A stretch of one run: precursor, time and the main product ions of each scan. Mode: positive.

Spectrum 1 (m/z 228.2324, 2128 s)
> 60 % at m/z 210.0776; 211.0936; 228.2304.
5–25 % at m/z 60.0097; 87.9883; 95.1300; 102.1049; 128.0899; 151.0148; 154.1011; 170.1146; 184.2170; 186.8872; 193.1278.
≤ 5 % at m/z 129.0022; 144.0936; 169.1823; 186.0178.

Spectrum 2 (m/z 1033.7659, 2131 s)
> 60 % at m/z 948.6906; 997.7178.
25–60 % at m/z 913.6642; 1004.4986; 1033.7520.
5–25 % at m/z 562.6144; 585.4288; 667.7209; 880.9556; 911.7114; 918.2189; 973.6999; 979.9126; 1002.4468; 1003.5743; 1011.9684; 1015.7020; 1016.5400.

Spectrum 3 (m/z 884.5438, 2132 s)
> 60 % at m/z 797.5821; 866.4832.
25–60 % at m/z 283.2880; 761.3833; 799.8574.
5–25 % at m/z 287.0027; 466.4182; 536.5193; 615.6647; 624.6295; 634.6188; 666.3461; 698.5560; 787.2518; 798.5099; 825.6010; 826.7100; 869.4560.

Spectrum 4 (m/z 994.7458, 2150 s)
> 60 % at m/z 277.1765; 295.2609; 628.5523; 629.6399; 646.7126; 647.5312.
25–60 % at m/z 278.2701; 296.2548; 333.1895; 351.3161; 370.4418; 491.4363; 517.4839; 639.4168; 645.6033; 905.9031; 923.6829; 977.8535.

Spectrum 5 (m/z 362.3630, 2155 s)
> 60 % at m/z 344.2571; 345.3190.
25–60 % at m/z 307.2599.
5–25 % at m/z 123.0506; 123.9752; 128.1120; 151.1916; 174.9399; 229.1834; 275.0048; 278.1610; 281.1294; 286.2622; 302.1916; 304.3189; 319.1884; 327.3033; 334.2576.

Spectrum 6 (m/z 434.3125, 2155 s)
> 60 % at m/z 98.9839.
25–60 % at m/z 210.9501; 434.3108.
5–25 % at m/z 105.0693; 137.1504; 141.9923; 161.1237; 208.9531; 211.2076; 217.8583; 387.2286.

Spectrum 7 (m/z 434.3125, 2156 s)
> 60 % at m/z 416.3484; 417.4026.
25–60 % at m/z 322.9311; 376.2760.
5–25 % at m/z 171.1332; 211.2490; 308.2723; 311.3160; 320.9135; 322.2076; 323.9869; 336.9745; 349.0072; 364.2383; 374.4524; 375.3963; 398.4650; 407.2787.

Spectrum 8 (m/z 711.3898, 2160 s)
> 60 % at m/z 653.5720.
25–60 % at m/z 435.4838; 626.2786; 652.8353; 694.5869.
5–25 % at m/z 367.1960; 384.4530; 429.2754; 451.4134; 535.5017; 571.7297; 613.7416; 651.5341; 666.5330; 667.4224; 675.7900; 693.5801; 699.9040.

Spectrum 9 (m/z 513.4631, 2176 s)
> 60 % at m/z 458.2826.
25–60 % at m/z 402.2195.
5–25 % at m/z 167.9210; 205.9672; 223.1325; 252.1153; 302.0431; 306.0690.
≤ 5 % at m/z 232.0041.

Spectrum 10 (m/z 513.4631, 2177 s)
> 60 % at m/z 458.3601.
25–60 % at m/z 402.3188.
5–25 % at m/z 495.4857; 496.4487.
≤ 5 % at m/z 343.2923; 373.4279; 393.4765; 425.4149; 428.3695; 432.2556; 441.5106; 453.3656; 454.3858; 455.3542; 459.0355; 468.9199; 471.4506; 477.4850.

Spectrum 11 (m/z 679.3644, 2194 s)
> 60 % at m/z 661.5065; 662.5278.
25–60 % at m/z 184.0255; 255.1503; 578.4967; 582.9828; 588.9281; 594.1226; 635.2642; 659.3536.
5–25 % at m/z 487.4622; 536.3307; 547.6663; 556.7097; 605.4211; 615.9734; 621.6373; 633.7394.

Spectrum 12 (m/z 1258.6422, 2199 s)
> 60 % at m/z 1173.6943.
25–60 % at m/z 686.7436; 1064.5187; 1112.6505; 1170.9490; 1240.7454.
5–25 % at m/z 586.7266; 622.4586; 896.7941; 1140.7112; 1215.1290.

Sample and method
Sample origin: Homo sapiens
MS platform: LTQ Orbitrap Velos
Study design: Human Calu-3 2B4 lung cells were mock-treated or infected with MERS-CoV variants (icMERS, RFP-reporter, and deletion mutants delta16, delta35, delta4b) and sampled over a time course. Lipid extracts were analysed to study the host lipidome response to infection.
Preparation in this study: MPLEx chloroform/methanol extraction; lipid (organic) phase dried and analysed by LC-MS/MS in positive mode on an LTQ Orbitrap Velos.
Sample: time: 12 hours; material: Calu-3 2B4 cells; treatment: mock infection; method: lipidomics, positive mode
Data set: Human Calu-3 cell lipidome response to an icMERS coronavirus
